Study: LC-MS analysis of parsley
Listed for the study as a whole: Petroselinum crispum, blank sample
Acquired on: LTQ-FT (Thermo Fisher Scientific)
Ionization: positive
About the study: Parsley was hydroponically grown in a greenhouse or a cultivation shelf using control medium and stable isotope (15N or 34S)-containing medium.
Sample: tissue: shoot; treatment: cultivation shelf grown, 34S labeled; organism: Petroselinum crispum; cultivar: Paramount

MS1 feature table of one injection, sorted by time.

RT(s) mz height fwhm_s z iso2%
5230 552.8945 4.7e4 6 - -
5232 552.8831 3.7e4 7 - -
5291 327.2713 4.9e4 108 - -
5295 546.3188 7.5e4 25 1 5
5295 733.5188 4.8e4 29 1 15
5334 679.3455 8.7e4 24 1 8
5334 658.4159 8.4e4 22 1 9
5334 663.3714 6.2e4 24 1 10
5334 623.3786 5.4e4 22 1 -
5344 506.3242 7.0e4 25 - -
5353 498.3463 4.8e4 10 1 -
5354 327.2713 4.4e4 19 1 -
5360 691.1204 3.7e4 40 - -
5362 808.6255 6.3e4 58 1 -
5362 552.9015 4.1e4 45 - -
5365 825.3699 1.1e5 19 1 14
5368 614.3325 4.6e4 38 - -
5371 993.6800 5.5e4 30 1 -
5376 534.2959 5.4e4 40 - -
5384 614.3443 3.8e4 13 - -
5392 327.2713 4.8e4 35 - -
5419 373.1775 5.7e4 25 1 11
5420 523.3585 5.4e4 37 - -
5422 235.1692 3.7e4 10 1 -
5424 670.4290 5.4e4 25 1 8
5426 327.2713 4.9e4 28 - -
5443 726.4421 9.5e4 20 1 10
5443 747.3718 8.6e4 18 1 8
5445 691.4053 4.6e4 20 1 8
5445 731.3975 4.3e4 20 1 -
5479 327.2713 6.2e4 77 - -
5486 853.4952 8.3e4 53 1 -
5486 909.4616 6.0e4 58 1 14
5486 893.4874 3.8e4 53 1 -
5491 888.5319 9.4e4 60 1 17
5491 679.3457 4.3e4 27 1 -
5491 660.4235 3.9e4 27 - -
5495 658.4160 4.8e4 25 1 -
5497 614.3267 3.6e4 12 - -
5502 565.4041 4.1e4 17 1 -
5504 599.4096 6.2e4 27 1 18
5504 651.4256 3.8e4 23 1 -
5506 634.4082 4.3e4 25 1 8
5522 684.4319 6.8e4 25 1 7
5522 705.3611 6.3e4 23 1 10
5525 689.3874 4.4e4 21 1 -
5546 327.2713 6.4e4 115 1 -
5563 1072.8996 6.7e4 32 3 -
5563 614.3380 3.9e4 21 - -
5565 614.3064 3.9e4 15 - -
5626 827.3853 5.8e4 21 1 12
5637 601.4254 9.2e4 26 1 -
5639 635.4307 1.2e5 42 1 -
5639 565.4043 4.7e4 19 1 -
5641 599.4096 8.2e4 44 1 11
5641 651.4256 5.2e4 26 1 -
5643 620.4347 4.2e4 26 1 -
5643 614.3012 3.8e4 30 - -
5643 657.4126 3.7e4 42 1 -
5652 552.8800 4.0e4 19 - -
5652 423.2742 3.7e4 21 1 -
5654 552.8862 3.6e4 23 - -
5656 614.3133 4.3e4 29 - -
5666 796.5215 4.0e4 21 1 13
5668 614.3000 4.3e4 21 - -
5679 614.3164 4.2e4 9 - -
5679 552.8880 3.7e4 22 - -
5682 614.3360 4.6e4 41 - -
5682 552.9043 4.0e4 26 - -
5684 614.3418 4.5e4 9 - -
5684 552.9090 3.8e4 9 - -
5688 704.4066 1.0e5 43 - -
5688 704.4372 4.2e4 31 - -
5691 698.4235 5.1e4 41 1 -
5708 327.2714 6.5e4 98 1 -
5710 287.0913 4.2e4 31 - -
5710 673.3868 3.7e4 28 1 -
5714 635.4308 9.8e4 50 1 -
5718 614.3167 4.1e4 9 - -
5718 552.8862 3.8e4 23 - -
5726 409.1775 1.1e5 22 1 -
5726 531.3681 6.8e4 19 1 -
5726 614.3007 4.2e4 12 - -
5726 552.8726 3.9e4 13 - -
5728 693.4208 1.3e5 19 1 9
5728 513.3575 4.4e4 19 1 -
5728 763.4182 4.2e4 22 1 -
5730 691.1003 3.8e4 23 - -
5731 715.4033 4.5e4 24 1 -
5735 614.3246 4.5e4 10 - -
5735 552.8934 3.8e4 19 - -
5735 691.1132 3.6e4 8 - -
5736 327.2713 6.4e4 8 - -
5741 327.2713 6.2e4 17 - -
5741 614.3308 3.9e4 12 - -
5745 601.4253 9.1e4 24 1 11
5749 583.4147 1.0e5 28 1 10
5753 614.3390 4.0e4 19 - -
5772 614.3589 3.9e4 12 - -
5778 703.4030 5.1e4 33 1 -
5780 719.3769 1.3e5 33 1 6
5783 817.4504 5.3e4 21 1 10
5783 796.5213 4.7e4 23 1 15
5785 645.4002 3.7e4 31 1 -
5795 614.3512 4.3e4 54 - -
5795 552.9185 3.7e4 13 - -
5795 691.1451 3.7e4 21 - -
5815 839.4710 8.0e4 25 1 18
5815 710.4477 4.3e4 18 1 -
5817 818.5415 1.1e5 22 1 13
5817 614.3426 4.3e4 22 - -
5817 731.3769 4.2e4 22 1 -
5828 1068.9052 6.2e4 36 - -
5830 473.3626 1.2e5 22 1 4
5832 552.9180 3.7e4 15 - -
5839 885.4556 7.2e4 22 - -
5839 847.5001 5.4e4 22 1 17
5839 614.3531 4.3e4 26 - -
5841 864.5265 9.1e4 20 1 16
5845 940.5793 3.8e4 22 1 19
5848 327.2714 8.3e4 78 1 -
5850 614.3193 4.1e4 13 - -
5852 614.3477 4.0e4 8 - -
5856 797.5043 4.8e4 23 1 -
5862 618.4289 3.6e4 34 - -
5867 327.2714 7.6e4 37 1 5
5871 552.9114 4.0e4 56 - -
5873 796.5211 1.2e5 49 1 10
5873 817.4504 1.1e5 51 1 9
5873 803.3853 7.2e4 21 1 13
5873 801.4767 4.8e4 49 1 12
5873 886.4596 4.0e4 25 - -
5875 864.5261 9.0e4 19 1 -
5881 753.4768 5.4e4 23 1 -
5895 409.2737 9.5e4 26 1 -
5897 614.3438 4.3e4 35 - -
5901 709.4503 6.9e4 26 1 -
5905 527.1833 8.0e4 20 1 -
5908 489.2273 7.6e4 20 1 -
5908 614.3208 4.5e4 32 - -
5908 552.8913 4.0e4 18 - -
5912 614.3319 4.1e4 13 - -
5912 552.8988 3.7e4 26 - -
5926 665.4243 1.0e5 25 1 6
5929 721.3931 6.1e4 42 1 -
5929 616.4143 5.0e4 12 - -
5931 700.4638 8.8e4 40 1 9
5935 639.4028 7.1e4 62 - -
5935 614.3447 5.0e4 9 - -
5935 552.9122 4.0e4 9 - -
5939 614.3318 5.4e4 12 - -
5939 691.1206 4.4e4 12 - -
5939 552.9025 4.4e4 11 - -
5942 739.4790 3.8e4 23 1 -
5944 943.5194 1.2e5 28 1 18
5944 621.3981 8.3e4 24 - -
5949 820.5583 8.2e4 22 - -
5949 614.3105 4.2e4 10 - -
5949 552.8827 3.7e4 17 - -
5951 599.3927 6.1e4 60 - -
5951 615.3863 4.7e4 41 1 -
5951 691.0912 4.0e4 19 - -
5951 552.8748 4.0e4 17 - -
5952 633.4156 1.0e5 40 1 12
5952 671.3716 7.4e4 41 - -
5952 655.3976 5.3e4 40 1 -
5952 841.4885 4.3e4 24 1 -
5958 614.3035 4.8e4 17 - -
5959 655.3765 1.2e5 60 1 -
5963 601.4166 8.8e4 58 - -
5966 552.8964 4.3e4 12 - -
5971 577.3719 6.8e4 23 - -
5971 282.2792 4.1e4 26 - -
5973 614.3374 4.6e4 21 - -
5976 691.0988 3.9e4 13 - -
5978 938.5182 4.9e4 26 1 -
5982 815.4353 1.2e5 20 1 -
5982 666.6042 6.3e4 64 - -
5982 799.4619 4.0e4 20 1 -
5982 552.9025 3.9e4 23 - -
5986 691.1104 4.6e4 44 - -
5993 533.3455 5.3e4 28 - -
5993 614.3268 3.8e4 11 - -
6004 552.8694 5.2e4 22 - -
6004 691.0803 5.1e4 28 - -
6006 502.6046 3.8e4 16 - -
6008 282.2792 4.9e4 26 1 -
6009 970.6118 8.2e4 24 1 -
6009 610.1847 4.4e4 46 1 -
6009 611.4674 4.3e4 26 1 -
6009 991.5409 4.3e4 23 1 23
6011 489.3191 4.4e4 15 1 -
6011 773.5204 3.8e4 23 1 -
6011 502.6368 3.7e4 19 - -
6013 938.5187 5.3e4 16 1 -
6013 617.4110 3.9e4 21 - -
6013 502.6152 3.7e4 30 - -
6014 717.5246 6.4e4 260 1 -
6018 614.3048 6.7e4 10 - -
6020 720.5055 7.0e4 14 1 -
6020 339.1591 4.1e4 11 - -
6021 614.3175 6.0e4 21 - -
6021 691.1042 4.6e4 28 3 -
6023 601.4261 7.0e4 14 1 14
6023 552.8781 5.8e4 16 - -
6023 691.0933 5.5e4 16 - -
6023 673.4319 4.3e4 16 - -
6023 855.5457 3.7e4 33 1 -
6023 502.6221 3.6e4 9 - -
6025 888.5481 5.8e4 10 1 -
6027 662.4396 1.3e5 39 1 -
6027 909.4780 4.3e4 9 1 -
6028 731.4351 6.7e4 19 - -
6028 799.4618 5.3e4 12 1 -
6028 777.4779 3.6e4 12 1 -
6030 614.3336 7.8e4 25 - -
6030 552.9018 6.6e4 29 - -
6030 691.1222 6.2e4 25 - -
6030 789.8539 4.0e4 23 - -
6032 818.5424 1.4e5 17 1 15
6032 839.4714 8.7e4 14 1 -
6032 655.3975 4.3e4 37 - -
6034 651.1560 8.1e4 84 1 -
6034 811.5188 3.7e4 35 1 -
6037 691.1120 6.0e4 9 - -
6037 581.4205 3.8e4 20 - -
6039 742.4895 5.4e4 10 - -
6041 759.4090 5.5e4 16 1 -
6042 635.4137 4.8e4 18 1 -
6046 738.4798 8.3e4 16 1 -
6046 721.4525 3.6e4 16 - -
6048 445.2352 7.7e4 13 1 -
6048 502.6413 3.8e4 16 - -
6050 407.2793 9.1e4 14 1 -
6053 639.2821 5.1e4 14 1 -
6053 570.4580 3.6e4 22 1 -
6055 591.3872 6.4e4 26 1 15
6055 796.5221 4.6e4 17 1 -
6057 614.3140 7.4e4 15 - -
6057 552.8784 6.6e4 8 - -
6057 618.4100 5.4e4 16 1 -
6057 635.4313 3.6e4 11 1 -
6058 913.7124 7.5e4 11 1 16
6058 600.4119 5.7e4 18 1 -
6060 584.4185 6.9e4 15 1 -
6060 655.2768 3.6e4 13 1 -
6061 691.1253 5.4e4 10 - -
6061 968.5959 4.7e4 20 1 23
6061 502.6392 3.7e4 10 - -
6063 526.4318 4.0e4 27 1 -
6065 547.3611 7.5e4 54 1 -
6065 614.3005 7.2e4 8 - -
6065 552.8723 6.6e4 12 - -
6065 691.0840 6.3e4 8 - -
6065 502.6132 4.0e4 12 - -
6066 280.2634 5.5e4 7 1 -
6068 614.3394 5.4e4 7 - -
6068 414.3215 3.8e4 12 1 -
6072 614.3196 7.8e4 24 - -
6072 280.2635 7.6e4 9 1 -
6077 815.4350 1.3e5 11 1 -
6077 799.4615 3.9e4 13 1 -
6079 691.1159 7.5e4 22 - -
6081 623.2505 9.7e4 16 1 -
6082 552.8967 7.8e4 19 - -
6082 614.3378 4.3e4 16 - -
6082 789.8438 4.3e4 22 - -
6082 552.9043 4.0e4 12 - -
6082 443.2195 3.6e4 14 - -
6084 705.5644 1.4e5 10 1 -
6084 375.2684 1.2e5 12 1 -
6084 691.1036 7.3e4 29 - -
6084 789.8288 4.2e4 29 - -
6086 640.5696 4.9e4 18 1 -
6086 633.4158 4.4e4 20 1 -
6087 913.7116 1.0e5 13 1 21
6087 614.3286 9.3e4 26 - -
6087 600.4121 9.1e4 15 1 -
6087 639.5569 7.1e4 48 - -
6087 1286.1702 6.2e4 14 1 79
6087 502.6352 5.2e4 10 - -
6087 851.6351 4.1e4 46 1 -
6087 833.6240 3.8e4 25 1 -
6089 643.5881 1.0e5 18 1 -
6089 618.4101 5.6e4 20 1 -
6089 502.6240 5.0e4 19 - -
6090 614.3131 8.2e4 32 - -
6090 620.4337 8.0e4 18 - -
6090 552.8866 7.1e4 14 - -
6090 796.5216 5.0e4 25 - -
6090 951.8426 4.8e4 23 1 -
6090 1382.1597 3.8e4 48 - -
6095 336.3261 6.2e4 15 1 -
6102 393.2788 9.1e4 14 1 -
6102 616.4133 4.0e4 41 - -
6104 824.5527 5.8e4 20 1 -
6105 1088.6381 1.2e5 17 1 22
6109 890.5640 1.4e5 12 1 12
6109 552.8680 6.3e4 11 - -
6109 911.4944 5.4e4 12 1 -
6109 783.2794 4.3e4 8 1 -
6109 855.5275 4.2e4 12 - -
6111 503.3347 8.9e4 24 1 -
6113 727.4787 9.3e4 12 1 -
6113 502.6173 4.2e4 42 - -
6117 614.2890 4.8e4 12 - -
6119 745.4904 1.3e5 20 1 12
6119 801.4566 1.0e5 16 1 11
6121 614.3039 7.4e4 34 - -
6121 552.8764 6.5e4 42 - -
6121 502.6091 4.1e4 25 - -
6123 581.4206 5.1e4 13 1 -
6125 599.4311 6.6e4 17 1 -
6125 820.5580 6.6e4 27 1 -
6125 783.4670 5.6e4 15 1 9
6127 614.3131 6.1e4 8 - -
6127 552.8831 5.7e4 8 - -
6127 789.8221 3.7e4 16 - -
6133 614.2875 6.9e4 9 - -
6133 552.8613 6.1e4 17 - -
6133 691.0701 5.5e4 15 - -
6138 849.5162 1.2e5 15 1 12
6138 691.0882 6.2e4 60 - -
6140 751.5306 6.8e4 15 1 -
6140 601.4277 6.2e4 30 1 -
6140 822.5373 5.1e4 21 1 20
6140 871.4977 4.3e4 23 1 -
6142 552.8540 4.1e4 9 - -
6144 749.4229 3.6e4 9 1 -
6147 401.2840 1.4e5 16 1 -
6147 728.4951 9.2e4 22 1 -
6147 418.2868 6.5e4 14 1 -
6149 614.3133 7.7e4 12 - -
6152 614.3015 4.9e4 10 - -
6152 552.8605 3.6e4 11 - -
6154 970.6123 6.1e4 22 1 -
6154 552.8731 4.2e4 15 - -
6154 691.0929 4.1e4 8 - -
6154 789.3867 3.8e4 13 1 -
6154 749.4248 3.7e4 20 1 -
6155 799.4408 8.5e4 12 1 -
6155 593.2763 5.3e4 13 1 -
6157 761.4846 8.2e4 12 1 -
6157 614.3351 5.6e4 5 - -
6159 459.3834 8.7e4 13 1 -
6159 631.3999 3.8e4 15 1 -
6162 667.6073 6.3e4 73 - -
6164 614.3132 7.5e4 9 - -
6164 552.8828 6.4e4 18 - -
6164 602.4340 5.0e4 10 - -
6164 502.6225 3.8e4 14 - -
6166 473.3052 1.4e5 10 1 -
6166 583.4152 6.0e4 17 - -
6166 536.3737 4.9e4 12 1 -
6168 522.3581 7.0e4 10 1 -
6169 614.3259 6.9e4 16 - -
6169 552.8943 6.2e4 16 - -
6169 691.1148 5.8e4 13 - -
6171 593.2669 7.2e4 11 1 -
6171 502.6348 4.0e4 11 - -
6174 552.8994 5.7e4 27 - -
6175 920.5536 1.3e5 18 1 -
6175 691.1357 5.1e4 16 - -
6177 485.2689 8.2e4 11 1 -
6179 557.3242 3.7e4 12 1 -
6180 614.3395 6.3e4 18 - -
6180 552.9081 5.2e4 16 - -
6180 778.5112 4.0e4 13 - -
6180 575.3349 4.0e4 9 1 -
6182 941.4830 7.8e4 21 1 -
6182 614.3479 5.8e4 7 - -
6182 552.9163 5.1e4 10 - -
6182 554.4056 4.4e4 10 1 -
6187 602.4342 5.8e4 11 1 -
6196 614.2949 5.0e4 5 - -
6196 552.8653 4.8e4 5 - -
6196 691.0807 4.3e4 13 - -
6196 493.3320 3.9e4 16 - -
6197 691.1025 7.5e4 19 - -
6197 615.3862 5.3e4 52 1 82
6197 221.1538 4.4e4 14 - -
6198 1271.7940 1.3e5 12 1 42
6198 552.8905 8.0e4 17 - -
6198 599.3704 7.6e4 15 - -
6198 631.4007 5.3e4 12 - -
6198 789.8337 4.6e4 17 - -
6198 1105.7484 3.9e4 16 - -
6200 599.4254 1.3e5 12 - -
6200 767.4517 7.4e4 15 - -
6200 655.3558 4.5e4 19 1 -
6201 1382.1593 5.1e4 17 - -
6201 502.6143 3.8e4 10 - -
6201 665.4063 3.7e4 11 - -
6202 746.5226 1.3e5 14 1 13
6202 614.3099 1.1e5 18 - -
6202 552.8813 9.4e4 11 - -
6202 691.0929 8.6e4 12 - -
6202 502.6205 6.4e4 18 - -
6202 789.8182 5.0e4 11 - -
6202 460.7355 3.8e4 11 - -
